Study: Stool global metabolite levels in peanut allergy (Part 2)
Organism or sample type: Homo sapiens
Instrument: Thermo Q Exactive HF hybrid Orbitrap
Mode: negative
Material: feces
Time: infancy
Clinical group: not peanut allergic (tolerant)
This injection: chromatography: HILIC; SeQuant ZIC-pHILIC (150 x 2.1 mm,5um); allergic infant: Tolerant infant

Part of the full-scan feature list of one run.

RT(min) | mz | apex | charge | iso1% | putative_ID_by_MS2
3.54 | 182.045 | 3.7e6 | 1 | 11 |
3.54 | 799.574 | 1.9e6 | 1 | 46 |
3.54 | 221.102 | 1.3e6 | 2 | 39 |
3.54 | 399.284 | 1.0e6 | 2 | 71 |
3.54 | 405.118 | 8.9e5 | - | - |
3.54 | 129.055 | 8.9e5 | - | - |
3.54 | 241.099 | 8.0e5 | - | - |
3.54 | 343.212 | 7.7e5 | - | - |
3.54 | 233.057 | 5.9e5 | - | - |
3.54 | 220.139 | 5.8e5 | - | - |
3.54 | 246.155 | 5.3e5 | - | - |
3.54 | 729.370 | 5.0e5 | - | - |
3.54 | 341.197 | 5.0e5 | - | - |
3.54 | 273.171 | 4.7e5 | - | - |
3.54 | 464.302 | 4.3e5 | - | - |
3.54 | 327.218 | 4.3e5 | - | - |
3.54 | 481.317 | 4.2e5 | - | - |
3.54 | 77.946 | 3.5e5 | - | - |
3.54 | 77.762 | 3.4e5 | - | - |
3.54 | 107.882 | 2.9e5 | - | - |
3.54 | 197.117 | 2.4e5 | - | - |
3.54 | 261.142 | 2.2e5 | - | - |
3.54 | 96.229 | 2.2e5 | - | - |
3.54 | 86.367 | 2.0e5 | - | - |
3.57 | 407.280 | 7.3e8 | 1 | 26 |
3.57 | 815.568 | 3.9e7 | 1 | 45 |
3.57 | 115.075 | 3.9e7 | - | - |
3.57 | 407.782 | 1.3e7 | - | - |
3.57 | 226.978 | 9.0e6 | - | - |
3.57 | 112.963 | 5.6e6 | - | - |
3.57 | 232.059 | 5.5e6 | 2 | 20 |
3.57 | 521.273 | 3.2e6 | 1 | 36 |
3.57 | 879.528 | 2.9e6 | 1 | 50 |
3.57 | 453.285 | 2.0e6 | 1 | 17 |
3.57 | 423.275 | 1.7e6 | 1 | 22 |
3.57 | 254.072 | 1.5e6 | 2 | 28 |
3.57 | 229.156 | 1.4e6 | 1 | 10 |
3.57 | 421.260 | 1.3e6 | 1 | 34 |
3.57 | 257.130 | 8.5e5 | - | - |
3.57 | 327.164 | 7.5e5 | - | - |
3.57 | 359.207 | 7.1e5 | - | - |
3.57 | 295.609 | 6.8e5 | - | - |
3.57 | 345.228 | 6.6e5 | - | - |
3.57 | 319.165 | 5.9e5 | - | - |
3.57 | 487.237 | 5.7e5 | - | - |
3.57 | 454.281 | 5.5e5 | - | - |
3.57 | 330.203 | 2.0e5 | - | - |
3.57 | 296.617 | 2.0e5 | - | - |
3.60 | 113.006 | 5.2e6 | - | - |
3.60 | 407.426 | 3.5e6 | 1 | 26 |
3.60 | 242.107 | 3.5e6 | 2 | 23 |
3.60 | 112.965 | 6.6e5 | - | - |
3.60 | 208.064 | 6.2e5 | - | - |
3.60 | 202.128 | 4.4e5 | - | - |
3.60 | 227.128 | 4.4e5 | - | - |
3.60 | 219.131 | 3.5e5 | - | - |
3.60 | 115.097 | 3.1e5 | - | - |
3.63 | 112.984 | 4.5e8 | 1 | 2 |
3.63 | 68.995 | 1.4e7 | - | - |
3.63 | 174.985 | 1.3e7 | 1 | 3 |
3.63 | 407.136 | 1.7e6 | - | - |
3.63 | 127.076 | 4.2e5 | - | - |
3.63 | 113.270 | 4.0e5 | - | - |
3.63 | 837.548 | 3.8e5 | - | - |
3.63 | 213.963 | 3.3e5 | - | - |
3.66 | 146.024 | 1.2e6 | - | - |
3.66 | 381.104 | 6.6e5 | 1 | 21 |
3.66 | 184.097 | 5.7e5 | - | - |
3.66 | 485.222 | 4.2e5 | - | - |
3.66 | 112.700 | 3.8e5 | - | - |
3.66 | 112.997 | 3.1e5 | - | - |
3.66 | 222.091 | 2.6e5 | - | - |
3.66 | 202.029 | 2.2e5 | - | - |
3.70 | 112.963 | 4.6e6 | - | - |
3.73 | 68.995 | 1.1e7 | - | - |
3.73 | 134.006 | 6.0e5 | - | - |
3.76 | 601.162 | 2.5e5 | - | - |
3.76 | 130.087 | 2.0e5 | - | - |
3.76 | 838.552 | 2.0e5 | - | - |
3.79 | 84.008 | 3.6e5 | - | - |
3.79 | 429.262 | 2.8e5 | - | - |
3.79 | 470.276 | 2.4e5 | - | - |
3.81 | 137.060 | 2.1e5 | - | - |
3.84 | 121.029 | 2.4e6 | 1 | 4 |
3.86 | 150.001 | 4.7e6 | 1 | 4 |
3.86 | 131.070 | 2.9e6 | - | - |
3.86 | 165.055 | 3.7e5 | - | - |
3.89 | 491.263 | 4.3e5 | - | - |
3.89 | 166.054 | 2.5e5 | - | - |
3.92 | 407.426 | 5.6e5 | - | - |
3.95 | 165.978 | 1.0e7 | 1 | 5 |
3.95 | 150.055 | 8.2e6 | 1 | 5 |
3.95 | 101.078 | 5.8e5 | - | - |
3.95 | 84.008 | 3.7e5 | - | - |
3.98 | 101.041 | 7.7e5 | - | - |
4.00 | 172.991 | 2.5e5 | - | - |
4.03 | 91.021 | 3.3e6 | - | - |
4.03 | 133.032 | 4.9e5 | - | - |
4.03 | 93.033 | 3.1e5 | - | - |
4.06 | 101.078 | 1.0e6 | - | - |
4.09 | 194.049 | 3.5e5 | - | - |
4.11 | 261.062 | 6.1e5 | - | - |
4.11 | 460.000 | 4.4e5 | - | - |
4.11 | 262.070 | 2.3e5 | - | - |
4.14 | 101.042 | 4.8e5 | - | - |
4.17 | 101.078 | 1.3e6 | - | - |
4.20 | 458.003 | 4.7e5 | - | - |
4.20 | 180.015 | 3.1e5 | - | - |
4.20 | 166.054 | 2.6e5 | - | - |
4.22 | 101.079 | 8.7e5 | - | - |
4.22 | 416.105 | 2.3e5 | 1 | 24 |
4.25 | 395.007 | 4.2e5 | 1 | 13 |
4.25 | 106.040 | 2.5e5 | - | - |
4.27 | 135.044 | 9.9e6 | 1 | 5 |
4.27 | 101.041 | 1.4e6 | 1 | 6 |
4.27 | 113.035 | 6.2e5 | - | - |
4.27 | 190.054 | 3.3e5 | - | - |
4.30 | 91.054 | 6.8e6 | 1 | 5 |
4.35 | 101.060 | 1.1e8 | 1 | 6 |
4.35 | 353.109 | 3.9e5 | - | - |
4.37 | 219.051 | 5.4e5 | - | - |
4.37 | 116.071 | 3.6e5 | - | - |
4.46 | 101.078 | 1.4e6 | 1 | 4 |
4.46 | 162.902 | 2.6e5 | - | - |
4.46 | 106.040 | 2.3e5 | - | - |
4.46 | 166.054 | 2.3e5 | - | - |
4.49 | 101.042 | 1.4e6 | 1 | 6 |
4.49 | 136.048 | 3.6e5 | - | - |
4.53 | 262.070 | 2.1e5 | 2 | 31 |
4.57 | 121.029 | 9.1e5 | - | - |
4.57 | 101.078 | 7.6e5 | - | - |
4.57 | 161.027 | 2.0e5 | - | - |
4.59 | 149.027 | 1.6e6 | 1 | 5 |
4.59 | 101.078 | 1.2e6 | - | - |
4.59 | 188.035 | 1.2e6 | - | - |
4.59 | 138.019 | 6.7e5 | 1 | 5 |
4.63 | 115.076 | 2.3e5 | - | - |
4.68 | 101.042 | 8.1e5 | - | - |
4.68 | 101.079 | 5.6e5 | - | - |
4.68 | 144.975 | 2.8e5 | - | - |
4.68 | 166.054 | 2.6e5 | - | - |
4.68 | 241.083 | 2.4e5 | 1 | 12 |
4.70 | 117.055 | 3.1e6 | 1 | 2 |
4.79 | 125.035 | 9.0e5 | - | - |
4.79 | 101.078 | 3.7e5 | - | - |
4.81 | 100.985 | 6.1e5 | - | - |
4.81 | 144.996 | 3.5e5 | - | - |
4.85 | 87.029 | 3.9e5 | - | - |
4.85 | 152.082 | 3.2e5 | 1 | 6 |
4.94 | 229.081 | 3.0e5 | 2 | 22 |
4.96 | 151.050 | 2.7e6 | 1 | 3 |
4.96 | 87.029 | 2.0e6 | - | - |
4.96 | 201.124 | 3.3e5 | 1 | 19 |
5.01 | 125.035 | 3.2e5 | - | - |
5.03 | 87.059 | 2.6e6 | - | - |
5.03 | 87.029 | 1.7e6 | - | - |
5.05 | 119.016 | 7.0e6 | 1 | 2 |
5.05 | 243.115 | 4.6e6 | 2 | 17 |
5.10 | 87.059 | 2.8e6 | 1 | 6 |
5.10 | 87.030 | 1.4e6 | - | - |
5.15 | 87.029 | 2.4e6 | - | - |
5.15 | 87.237 | 2.4e5 | - | - |
5.21 | 487.237 | 4.8e5 | 1 | 29 |
5.21 | 180.033 | 3.7e5 | - | - |
5.21 | 299.104 | 3.3e5 | 1 | 20 |
5.23 | 87.044 | 2.2e8 | 1 | 5 |
5.23 | 279.072 | 6.7e6 | - | - |
5.23 | 231.135 | 2.9e5 | 1 | 17 |
5.23 | 166.054 | 2.4e5 | - | - |
5.27 | 87.029 | 3.4e6 | 1 | 5 |
5.27 | 100.985 | 3.5e5 | - | - |
5.31 | 87.059 | 2.5e6 | - | - |
5.33 | 280.075 | 4.4e5 | - | - |
5.33 | 133.991 | 2.8e5 | - | - |
5.35 | 247.046 | 3.0e5 | - | - |
5.39 | 87.059 | 1.8e6 | - | - |
5.39 | 133.991 | 2.0e5 | - | - |
5.41 | 87.030 | 1.4e6 | - | - |
5.43 | 184.061 | 2.3e5 | - | - |
5.46 | 87.059 | 8.2e5 | - | - |
5.50 | 87.059 | 9.4e5 | - | - |
5.52 | 122.024 | 3.6e6 | 1 | 3 |
5.52 | 238.072 | 3.0e5 | - | - |
5.54 | 87.029 | 6.1e5 | - | - |
5.56 | 112.985 | 1.1e6 | - | - |
5.59 | 87.029 | 3.3e5 | - | - |
5.61 | 204.066 | 4.3e6 | 1 | 8 |
5.61 | 311.071 | 3.8e5 | - | - |
5.63 | 166.017 | 4.0e6 | 1 | 2 |
5.72 | 144.975 | 3.4e5 | - | - |
5.76 | 188.092 | 2.0e5 | - | - |
5.78 | 164.986 | 2.9e6 | 1 | 2 |
5.78 | 239.049 | 1.0e6 | 1 | 2 |
5.78 | 161.045 | 7.1e5 | - | - |
5.80 | 111.019 | 1.7e6 | 1 | 2 |
5.80 | 115.039 | 3.1e5 | - | - |
5.87 | 93.033 | 3.1e5 | 1 | 4 |
5.93 | 103.039 | 1.3e6 | 1 | 2 |
5.96 | 165.041 | 1.9e6 | 1 | 3 |
5.96 | 240.056 | 4.6e5 | - | - |
5.96 | 84.008 | 4.5e5 | - | - |
5.96 | 132.066 | 3.3e5 | 1 | 5 |
5.98 | 224.056 | 1.0e6 | - | - |
5.98 | 100.985 | 8.2e5 | - | - |
5.98 | 178.050 | 4.8e5 | - | - |
5.98 | 217.119 | 3.8e5 | - | - |
5.98 | 156.066 | 2.7e5 | - | - |
6.03 | 87.008 | 2.0e5 | - | - |
6.05 | 73.017 | 2.1e5 | - | - |
6.07 | 73.040 | 3.9e5 | - | - |
6.11 | 179.038 | 2.8e5 | - | - |
6.16 | 73.017 | 1.4e6 | - | - |
6.16 | 73.040 | 2.9e5 | - | - |
6.18 | 185.067 | 4.4e5 | 1 | 6 |
6.20 | 73.017 | 1.8e6 | - | - |
6.22 | 270.044 | 2.8e6 | 1 | 8 |
6.22 | 100.985 | 3.6e5 | - | - |
6.26 | 73.018 | 1.4e6 | - | - |
6.30 | 73.017 | 3.3e6 | 1 | 5 |
6.35 | 73.040 | 3.7e6 | 1 | 4 |
6.37 | 281.099 | 4.7e5 | 1 | 8 |
6.37 | 165.030 | 3.6e5 | - | - |
6.40 | 73.028 | 2.5e8 | 1 | 0 |
6.40 | 218.103 | 1.7e7 | 1 | 6 |
6.40 | 74.032 | 1.0e7 | 1 | 0 |
6.40 | 437.214 | 8.4e5 | 1 | 18 | C18H33N2O10-
6.43 | 174.055 | 1.5e7 | 1 | 6 |
6.43 | 112.984 | 3.8e5 | - | - |
6.45 | 72.880 | 3.0e5 | - | - |
6.45 | 73.177 | 2.6e5 | - | - |
6.48 | 73.040 | 2.1e6 | - | - |
6.48 | 133.050 | 2.3e5 | - | - |
6.50 | 569.136 | 5.2e5 | - | - |
6.50 | 73.017 | 4.6e5 | - | - |
6.52 | 73.040 | 3.5e6 | - | - |
6.52 | 174.076 | 3.2e6 | 1 | 4 |
6.55 | 73.017 | 1.5e6 | - | - |
6.57 | 251.078 | 3.2e5 | - | - |
6.57 | 82.953 | 2.6e5 | - | - |
6.62 | 166.017 | 9.8e5 | 1 | 3 |
6.64 | 181.050 | 4.9e6 | 1 | 5 |
6.64 | 144.066 | 5.6e5 | - | - |
6.64 | 476.125 | 3.4e5 | 1 | 16 |
6.64 | 145.050 | 3.0e5 | - | - |
6.67 | 191.019 | 4.9e5 | 1 | 5 |
6.67 | 187.108 | 4.7e5 | 1 | 7 |
6.67 | 73.040 | 4.5e5 | - | - |
6.67 | 164.057 | 2.7e5 | 1 | 4 |
6.73 | 112.051 | 2.3e6 | - | - |
6.75 | 203.056 | 1.1e6 | 1 | 6 |
6.75 | 111.008 | 6.9e5 | 1 | 2 |
6.75 | 73.017 | 4.5e5 | - | - |
6.75 | 339.204 | 2.1e5 | - | - |
6.78 | 413.130 | 9.9e6 | 1 | 12 |
6.78 | 279.072 | 2.8e6 | - | - |
6.78 | 661.184 | 2.3e6 | 1 | 23 |
6.78 | 321.083 | 1.9e6 | 1 | 10 | C12H17O10-
6.78 | 133.050 | 6.6e5 | - | - |
6.78 | 435.112 | 2.6e5 | - | - |
6.81 | 753.231 | 7.3e5 | 1 | 35 |
6.83 | 130.050 | 6.7e5 | - | - |
6.83 | 166.054 | 3.4e5 | - | - |
6.88 | 161.045 | 4.6e6 | 1 | 4 |
6.88 | 205.035 | 6.4e5 | 1 | 7 |
6.91 | 194.996 | 1.4e6 | 1 | 4 |
6.96 | 338.978 | 3.2e5 | - | - |
6.99 | 164.035 | 6.4e5 | 1 | 8 |
6.99 | 339.208 | 4.8e5 | - | - |
7.01 | 290.088 | 2.7e5 | 1 | 15 |
7.04 | 164.071 | 3.5e6 | 1 | 18 |
7.04 | 174.098 | 1.0e6 | - | - |
7.06 | 93.033 | 2.4e5 | - | - |
7.17 | 135.030 | 3.6e5 | - | - |
7.19 | 106.041 | 4.0e5 | - | - |
7.19 | 175.061 | 2.1e5 | 1 | 7 |
7.22 | 225.007 | 1.8e6 | 1 | 5 |
7.22 | 338.980 | 9.6e5 | - | - |
7.25 | 565.108 | 4.2e5 | 1 | 24 |
7.25 | 243.123 | 3.3e5 | - | - |
7.28 | 121.057 | 2.3e5 | - | - |
7.30 | 151.039 | 1.3e7 | 1 | 6 |
7.30 | 91.039 | 4.3e6 | 1 | 1 |
7.30 | 107.049 | 2.9e6 | 1 | 4 |
7.30 | 121.029 | 1.3e6 | - | - |
7.30 | 339.203 | 7.6e5 | - | - |
7.30 | 106.041 | 4.4e5 | - | - |
7.30 | 159.029 | 2.1e5 | - | - |
7.33 | 339.093 | 1.4e8 | 1 | 14 |
7.33 | 679.194 | 1.1e7 | - | - |
7.33 | 681.199 | 5.6e5 | 1 | 26 |
7.36 | 130.086 | 3.6e5 | - | - |
7.40 | 701.176 | 3.9e5 | 1 | 26 |
7.40 | 106.041 | 3.1e5 | - | - |
7.43 | 680.197 | 2.1e6 | - | - |
7.43 | 361.075 | 1.6e6 | 1 | 11 | C12H18NaO11-
7.43 | 339.208 | 1.0e6 | 1 | 14 |
7.45 | 687.179 | 2.5e5 | - | - |
7.47 | 180.052 | 6.5e5 | - | - |
7.52 | 263.059 | 2.8e5 | 2 | 23 |
7.54 | 157.123 | 2.4e5 | - | - |
7.54 | 215.082 | 2.1e5 | 1 | 17 |
7.56 | 135.011 | 3.9e5 | 1 | 9 |
7.56 | 143.107 | 2.4e5 | 1 | 12 |
7.61 | 130.086 | 7.0e6 | 1 | 4 |
7.63 | 201.113 | 3.2e5 | 1 | 9 |
7.65 | 137.104 | 1.1e6 | - | - |
7.65 | 101.060 | 1.0e6 | - | - |
7.65 | 119.034 | 6.5e5 | 1 | 3 |
7.65 | 123.988 | 5.0e5 | - | - |
7.65 | 245.139 | 2.1e5 | 1 | 14 |
7.70 | 661.184 | 6.4e5 | 1 | 26 |
7.70 | 177.040 | 2.5e5 | - | - |
7.75 | 128.034 | 1.7e6 | 1 | 3 |
7.75 | 402.089 | 7.4e5 | - | - |
7.75 | 133.050 | 2.7e5 | 1 | 7 |
7.75 | 146.965 | 2.4e5 | - | - |
7.77 | 147.065 | 9.4e5 | 1 | 3 |
7.80 | 139.050 | 5.8e6 | 1 | 4 |
7.80 | 269.042 | 8.0e5 | 1 | 7 |
7.80 | 202.047 | 2.3e5 | 1 | 7 |
7.82 | 149.045 | 2.3e5 | - | - |
7.85 | 206.046 | 2.3e6 | 1 | 6 |
7.89 | 202.072 | 1.1e6 | 1 | 6 |
7.89 | 91.039 | 4.3e5 | - | - |
7.92 | 161.045 | 1.3e6 | 1 | 3 |
7.96 | 163.060 | 1.1e6 | - | - |
8.03 | 171.052 | 2.0e5 | - | - |
8.06 | 137.104 | 1.3e6 | - | - |
8.06 | 166.054 | 4.0e5 | - | - |
8.12 | 229.035 | 4.5e6 | 1 | 7 |
8.12 | 340.097 | 3.6e6 | 1 | 13 |
8.12 | 679.194 | 1.5e6 | 1 | 22 |
8.12 | 175.061 | 2.6e5 | 1 | 7 |
8.12 | 203.056 | 2.1e5 | 1 | 9 |
8.15 | 247.046 | 9.1e5 | 1 | 6 |
8.15 | 361.075 | 5.1e5 | 1 | 12 |
8.15 | 338.981 | 2.0e5 | 1 | 14 |
8.18 | 138.019 | 1.1e6 | 1 | 3 |
8.18 | 146.045 | 4.1e5 | 1 | 4 |
8.18 | 253.072 | 3.2e5 | 1 | 9 |
8.21 | 119.034 | 2.5e6 | 1 | 2 |
8.21 | 465.092 | 7.2e5 | 1 | 14 |
8.24 | 148.043 | 2.6e6 | - | - |
8.24 | 137.035 | 1.3e6 | 1 | 2 |
8.24 | 159.077 | 1.3e6 | 1 | 3 |
8.27 | 124.990 | 2.8e6 | 1 | 1 |
8.29 | 154.057 | 8.3e5 | - | - |
8.31 | 189.040 | 2.0e6 | 1 | 4 |
8.31 | 203.082 | 1.5e6 | 1 | 7 |
8.35 | 217.108 | 6.9e5 | 1 | 6 |
8.37 | 145.050 | 2.3e5 | - | - |
8.40 | 182.996 | 8.3e5 | 1 | 2 |
8.40 | 101.023 | 7.4e5 | 1 | 2 |
8.42 | 155.045 | 1.9e6 | 1 | 3 |
8.53 | 283.079 | 1.2e6 | - | - |
8.53 | 171.066 | 3.2e5 | 1 | 6 |
8.55 | 170.996 | 6.1e5 | 1 | 2 |
8.55 | 75.008 | 4.1e5 | - | - |
8.60 | 147.029 | 6.0e5 | 1 | 3 |
8.63 | 151.025 | 3.2e6 | 1 | 3 |
8.63 | 149.045 | 1.3e6 | 1 | 3 |
8.63 | 219.077 | 1.1e6 | 1 | 6 |
8.67 | 187.097 | 1.6e6 | 1 | 4 |
8.67 | 93.044 | 5.4e5 | - | - |
8.74 | 171.041 | 4.2e5 | 1 | 5 |
8.76 | 177.040 | 4.1e5 | - | - |
8.76 | 93.034 | 3.6e5 | - | - |
8.76 | 451.109 | 2.2e5 | 1 | 16 |
8.78 | 223.097 | 3.4e5 | 1 | 9 |
8.83 | 175.072 | 2.5e6 | 1 | 4 |
8.87 | 197.012 | 6.8e6 | 1 | 4 |
8.89 | 165.076 | 2.4e5 | - | - |
8.91 | 249.062 | 6.8e6 | 1 | 8 |
8.98 | 163.060 | 2.8e6 | 1 | 4 |
8.98 | 253.093 | 3.5e5 | 1 | 8 |
9.03 | 128.071 | 2.0e5 | 1 | 6 |
9.05 | 179.056 | 1.8e6 | 1 | 4 |
9.08 | 293.070 | 8.3e6 | 2 | 23 |
9.08 | 185.012 | 3.4e6 | 1 | 2 |
9.08 | 609.129 | 2.9e5 | 1 | 23 |
9.10 | 587.147 | 1.0e7 | 1 | 20 |
9.13 | 116.071 | 3.9e6 | 1 | 3 |
9.16 | 122.085 | 5.7e5 | - | - |
9.18 | 119.034 | 2.1e5 | - | - |
9.20 | 227.023 | 5.7e6 | 1 | 4 |
9.20 | 216.087 | 5.4e5 | 1 | 10 |
9.20 | 259.130 | 4.9e5 | - | - |
9.23 | 149.045 | 7.5e6 | 1 | 3 |
9.23 | 105.018 | 2.1e5 | - | - |
9.29 | 253.072 | 3.0e5 | - | - |
9.33 | 101.060 | 2.9e5 | - | - |
9.37 | 159.066 | 7.0e5 | 1 | 5 |
9.37 | 304.104 | 2.7e5 | 1 | 13 |
9.42 | 114.055 | 9.2e5 | 1 | 3 |
9.42 | 120.069 | 2.9e5 | - | - |
9.44 | 387.061 | 2.3e6 | 1 | 8 |
9.44 | 179.056 | 1.6e6 | 1 | 3 |
9.46 | 182.996 | 7.5e6 | - | - |
9.46 | 184.992 | 2.3e5 | 1 | 2 |
9.46 | 170.996 | 2.2e5 | - | - |
